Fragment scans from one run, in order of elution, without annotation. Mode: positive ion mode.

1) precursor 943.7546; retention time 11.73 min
m/z 158.965 (9);
m/z 164.915 (5);
m/z 175.029 (5);
m/z 176.068 (6);
m/z 226.891 (6);
m/z 226.952 (29);
m/z 244.024 (5);
m/z 256.964 (5);
m/z 270.984 (9);
m/z 294.901 (6);
m/z 294.928 (9);
m/z 295.949 (5);
m/z 301.117 (5);
m/z 336.937 (7);
m/z 351.186 (6);
m/z 351.219 (7);
m/z 351.245 (20);
m/z 352.229 (5);
m/z 352.257 (13);
m/z 352.901 (6);
m/z 359.225 (5);
m/z 466.903 (8);
m/z 494.920 (5);
m/z 615.466 (6);
m/z 688.494 (5);
m/z 940.761 (8);
m/z 941.736 (11);
m/z 943.753 (100)

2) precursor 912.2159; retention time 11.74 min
m/z 158.953 (14);
m/z 167.056 (40);
m/z 225.008 (7);
m/z 225.046 (20);
m/z 226.949 (53);
m/z 227.028 (12);
m/z 239.075 (9);
m/z 239.099 (20);
m/z 240.078 (8);
m/z 240.105 (15);
m/z 242.084 (8);
m/z 270.980 (8);
m/z 294.932 (8);
m/z 295.117 (8);
m/z 299.051 (13);
m/z 300.077 (8);
m/z 301.026 (8);
m/z 301.053 (10);
m/z 355.070 (13);
m/z 356.069 (8);
m/z 357.072 (22);
m/z 358.074 (7);
m/z 359.036 (21);
m/z 360.009 (11);
m/z 361.037 (11);
m/z 362.044 (11);
m/z 366.976 (7);
m/z 417.039 (7);
m/z 429.094 (15);
m/z 430.883 (8);
m/z 431.085 (21);
m/z 433.074 (9);
m/z 516.008 (8);
m/z 616.486 (10);
m/z 909.614 (8);
m/z 912.210 (100)

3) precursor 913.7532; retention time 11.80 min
m/z 135.167 (4);
m/z 167.060 (4);
m/z 200.940 (8);
m/z 226.040 (4);
m/z 226.953 (24);
m/z 227.949 (6);
m/z 243.944 (4);
m/z 270.967 (6);
m/z 286.001 (4);
m/z 320.235 (4);
m/z 321.209 (4);
m/z 355.079 (5);
m/z 359.026 (4);
m/z 362.931 (4);
m/z 368.949 (5);
m/z 615.454 (7);
m/z 615.507 (15);
m/z 616.418 (4);
m/z 616.501 (8);
m/z 655.496 (5);
m/z 657.498 (6);
m/z 658.492 (6);
m/z 911.216 (39);
m/z 911.599 (5);
m/z 911.677 (8);
m/z 911.737 (18);
m/z 911.801 (4);
m/z 912.119 (5);
m/z 912.223 (36);
m/z 913.751 (100)

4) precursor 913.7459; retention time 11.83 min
m/z 167.064 (5);
m/z 189.166 (5);
m/z 226.948 (18);
m/z 241.102 (4);
m/z 243.944 (4);
m/z 270.963 (6);
m/z 281.047 (4);
m/z 301.002 (5);
m/z 319.214 (4);
m/z 321.240 (11);
m/z 352.849 (4);
m/z 355.062 (6);
m/z 380.117 (4);
m/z 417.018 (5);
m/z 434.889 (4);
m/z 437.191 (7);
m/z 575.486 (5);
m/z 615.400 (6);
m/z 615.456 (9);
m/z 615.497 (21);
m/z 616.471 (9);
m/z 616.521 (7);
m/z 617.507 (4);
m/z 641.160 (4);
m/z 641.542 (4);
m/z 657.436 (5);
m/z 657.506 (13);
m/z 658.408 (4);
m/z 658.498 (4);
m/z 911.222 (20);
m/z 911.648 (8);
m/z 911.726 (22);
m/z 912.078 (5);
m/z 912.156 (5);
m/z 912.228 (20);
m/z 913.749 (100)

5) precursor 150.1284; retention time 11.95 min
m/z 96.081 (32);
m/z 106.060 (49);
m/z 107.073 (61);
m/z 111.087 (47);
m/z 122.093 (100);
m/z 125.077 (22);
m/z 125.109 (50);
m/z 132.051 (24)

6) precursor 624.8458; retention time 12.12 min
m/z 148.937 (4);
m/z 158.965 (18);
m/z 172.044 (3);
m/z 175.035 (4);
m/z 182.967 (3);
m/z 200.955 (7);
m/z 216.920 (44);
m/z 218.920 (6);
m/z 226.949 (41);
m/z 243.075 (4);
m/z 248.972 (3);
m/z 266.931 (3);
m/z 270.973 (4);
m/z 289.920 (3);
m/z 290.914 (3);
m/z 294.945 (4);
m/z 315.181 (3);
m/z 331.963 (3);
m/z 351.959 (4);
m/z 352.898 (5);
m/z 352.950 (3);
m/z 371.950 (4);
m/z 393.910 (3);
m/z 393.976 (12);
m/z 476.001 (6);
m/z 477.965 (5);
m/z 487.134 (3);
m/z 540.012 (14);
m/z 541.009 (3);
m/z 557.961 (3);
m/z 558.013 (5);
m/z 560.283 (4);
m/z 621.906 (7);
m/z 622.029 (100);
m/z 622.899 (4);
m/z 623.045 (14)

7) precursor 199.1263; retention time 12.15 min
m/z 97.082 (2);
m/z 123.038 (5);
m/z 130.964 (2);
m/z 143.067 (3);
m/z 148.930 (2);
m/z 148.977 (14);
m/z 150.969 (3);
m/z 153.046 (8);
m/z 153.087 (10);
m/z 154.052 (6);
m/z 155.028 (6);
m/z 158.970 (3);
m/z 159.054 (2);
m/z 169.047 (12);
m/z 169.077 (31);
m/z 170.069 (2);
m/z 171.074 (4);
m/z 173.033 (3);
m/z 181.115 (100);
m/z 182.117 (19);
m/z 183.113 (5);
m/z 185.107 (3)

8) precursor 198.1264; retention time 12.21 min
m/z 130.965 (13);
m/z 132.969 (2);
m/z 138.125 (2);
m/z 148.976 (100);
m/z 149.976 (4);
m/z 150.975 (13);
m/z 158.969 (6);
m/z 160.971 (3);
m/z 169.043 (3);
m/z 169.075 (4);
m/z 181.116 (24);
m/z 182.115 (6);
m/z 196.172 (2)

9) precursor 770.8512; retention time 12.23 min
m/z 158.964 (18);
m/z 226.950 (100);
m/z 227.955 (2);
m/z 294.935 (6);
m/z 362.922 (16);
m/z 430.914 (10);
m/z 498.901 (2)

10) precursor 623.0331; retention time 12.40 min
m/z 269.935 (4);
m/z 274.926 (4);
m/z 287.954 (7);
m/z 289.935 (5);
m/z 290.925 (4);
m/z 291.937 (4);
m/z 292.930 (4);
m/z 309.952 (5);
m/z 311.950 (4);
m/z 331.948 (18);
m/z 333.953 (4);
m/z 349.963 (4);
m/z 351.957 (10);
m/z 352.935 (5);
m/z 353.952 (4);
m/z 373.962 (5);
m/z 391.973 (5);
m/z 393.968 (21);
m/z 395.971 (6);
m/z 411.977 (5);
m/z 413.975 (16);
m/z 414.958 (4);
m/z 415.922 (4);
m/z 415.969 (15);
m/z 455.985 (22);
m/z 457.985 (8);
m/z 475.995 (22);
m/z 477.006 (4);
m/z 477.987 (44);
m/z 478.989 (7);
m/z 540.005 (96);
m/z 541.007 (12);
m/z 557.947 (4);
m/z 558.016 (43);
m/z 602.018 (5);
m/z 623.033 (100)

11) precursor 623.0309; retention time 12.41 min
m/z 125.991 (11);
m/z 204.973 (4);
m/z 247.932 (7);
m/z 267.936 (5);
m/z 269.931 (5);
m/z 274.936 (4);
m/z 287.948 (7);
m/z 289.937 (7);
m/z 290.923 (7);
m/z 291.942 (7);
m/z 311.948 (7);
m/z 329.961 (7);
m/z 331.955 (20);
m/z 333.943 (6);
m/z 351.951 (12);
m/z 353.965 (6);
m/z 354.934 (4);
m/z 371.967 (4);
m/z 373.958 (5);
m/z 393.967 (32);
m/z 395.961 (5);
m/z 413.979 (21);
m/z 415.974 (21);
m/z 416.959 (5);
m/z 455.988 (24);
m/z 457.983 (11);
m/z 475.993 (30);
m/z 477.989 (50);
m/z 478.962 (7);
m/z 539.902 (9);
m/z 540.008 (100);
m/z 541.014 (13);
m/z 557.897 (5);
m/z 558.017 (46);
m/z 559.024 (6);
m/z 623.032 (99)

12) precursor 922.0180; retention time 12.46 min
m/z 288.917 (3);
m/z 301.137 (14);
m/z 302.121 (4);
m/z 335.162 (4);
m/z 341.296 (3);
m/z 677.966 (4);
m/z 789.994 (3);
m/z 922.016 (100)

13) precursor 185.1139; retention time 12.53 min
m/z 97.969 (41);
m/z 98.974 (8);
m/z 100.915 (4);
m/z 102.953 (6);
m/z 103.031 (4);
m/z 107.932 (5);
m/z 107.955 (4);
m/z 112.953 (4);
m/z 113.936 (8);
m/z 113.963 (36);
m/z 114.946 (4);
m/z 115.053 (4);
m/z 115.961 (4);
m/z 116.971 (33);
m/z 117.959 (5);
m/z 118.940 (11);
m/z 118.964 (7);
m/z 119.972 (5);
m/z 124.941 (6);
m/z 125.963 (6);
m/z 128.932 (12);
m/z 130.963 (9);
m/z 131.974 (100);
m/z 132.961 (15);
m/z 134.010 (4);
m/z 135.964 (8);
m/z 136.951 (18);
m/z 138.956 (4);
m/z 148.975 (36);
m/z 149.978 (7);
m/z 150.955 (22);
m/z 154.963 (12);
m/z 155.971 (4);
m/z 159.952 (8);
m/z 159.970 (12);
m/z 164.945 (8)

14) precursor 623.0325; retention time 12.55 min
m/z 125.992 (5);
m/z 245.936 (4);
m/z 269.934 (4);
m/z 287.949 (6);
m/z 289.946 (8);
m/z 291.934 (5);
m/z 311.946 (4);
m/z 329.950 (4);
m/z 331.954 (12);
m/z 333.945 (4);
m/z 349.960 (5);
m/z 351.958 (9);
m/z 352.947 (3);
m/z 353.954 (6);
m/z 354.939 (4);
m/z 373.962 (4);
m/z 391.977 (4);
m/z 393.972 (27);
m/z 395.967 (6);
m/z 411.979 (4);
m/z 413.977 (16);
m/z 415.971 (14);
m/z 455.988 (19);
m/z 457.983 (7);
m/z 475.996 (22);
m/z 477.989 (39);
m/z 478.993 (5);
m/z 540.005 (100);
m/z 541.007 (14);
m/z 558.017 (39);
m/z 559.023 (4);
m/z 623.034 (99)

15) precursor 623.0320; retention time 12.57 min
m/z 125.992 (4);
m/z 245.937 (3);
m/z 247.929 (3);
m/z 269.936 (3);
m/z 287.946 (6);
m/z 289.944 (7);
m/z 290.931 (5);
m/z 291.937 (7);
m/z 309.948 (3);
m/z 311.948 (4);
m/z 329.960 (5);
m/z 331.952 (12);
m/z 333.945 (5);
m/z 349.960 (4);
m/z 351.959 (8);
m/z 352.951 (3);
m/z 353.957 (5);
m/z 371.970 (3);
m/z 373.962 (6);
m/z 393.970 (24);
m/z 395.967 (5);
m/z 413.977 (15);
m/z 415.970 (18);
m/z 416.956 (3);
m/z 455.988 (23);
m/z 457.979 (7);
m/z 475.993 (23);
m/z 476.996 (3);
m/z 477.989 (38);
m/z 478.983 (5);
m/z 540.006 (100);
m/z 541.007 (14);
m/z 558.015 (32);
m/z 559.016 (6);
m/z 602.019 (3);
m/z 623.030 (84)

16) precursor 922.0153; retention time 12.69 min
m/z 149.015 (2);
m/z 234.979 (1);
m/z 280.886 (1);
m/z 301.137 (12);
m/z 303.129 (1);
m/z 314.891 (1);
m/z 348.384 (2);
m/z 418.842 (2);
m/z 544.245 (2);
m/z 621.899 (2);
m/z 622.032 (4);
m/z 627.756 (1);
m/z 681.649 (1);
m/z 728.046 (2);
m/z 789.988 (1);
m/z 894.474 (1);
m/z 922.016 (100)

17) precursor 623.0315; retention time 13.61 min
m/z 125.991 (4);
m/z 269.938 (5);
m/z 287.950 (5);
m/z 289.941 (8);
m/z 290.927 (6);
m/z 291.937 (5);
m/z 329.957 (4);
m/z 331.951 (13);
m/z 351.960 (9);
m/z 352.946 (5);
m/z 353.954 (5);
m/z 373.961 (5);
m/z 391.974 (4);
m/z 393.970 (26);
m/z 395.966 (5);
m/z 413.974 (15);
m/z 415.972 (16);
m/z 455.988 (24);
m/z 457.987 (7);
m/z 475.994 (21);
m/z 477.989 (42);
m/z 478.983 (5);
m/z 540.006 (100);
m/z 541.009 (11);
m/z 558.017 (34);
m/z 559.020 (4);
m/z 623.033 (93)

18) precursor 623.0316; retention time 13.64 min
m/z 125.991 (4);
m/z 204.975 (3);
m/z 269.936 (4);
m/z 287.946 (5);
m/z 289.943 (7);
m/z 290.924 (4);
m/z 291.938 (5);
m/z 329.957 (4);
m/z 331.953 (14);
m/z 333.950 (4);
m/z 351.958 (10);
m/z 352.947 (4);
m/z 353.954 (5);
m/z 373.961 (4);
m/z 393.970 (25);
m/z 395.967 (5);
m/z 413.978 (17);
m/z 415.973 (14);
m/z 455.986 (22);
m/z 457.981 (6);
m/z 475.994 (23);
m/z 477.990 (40);
m/z 478.989 (5);
m/z 540.007 (100);
m/z 541.009 (11);
m/z 558.018 (33);
m/z 559.024 (4);
m/z 623.033 (88)

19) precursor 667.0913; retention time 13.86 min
m/z 161.022 (2);
m/z 476.004 (2);
m/z 477.982 (4);
m/z 540.005 (14);
m/z 558.005 (3);
m/z 621.843 (3);
m/z 621.878 (5);
m/z 621.928 (6);
m/z 622.031 (100);
m/z 622.897 (2);
m/z 623.030 (16);
m/z 624.027 (4)

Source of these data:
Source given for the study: animalia
Acquired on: maXis
Preparation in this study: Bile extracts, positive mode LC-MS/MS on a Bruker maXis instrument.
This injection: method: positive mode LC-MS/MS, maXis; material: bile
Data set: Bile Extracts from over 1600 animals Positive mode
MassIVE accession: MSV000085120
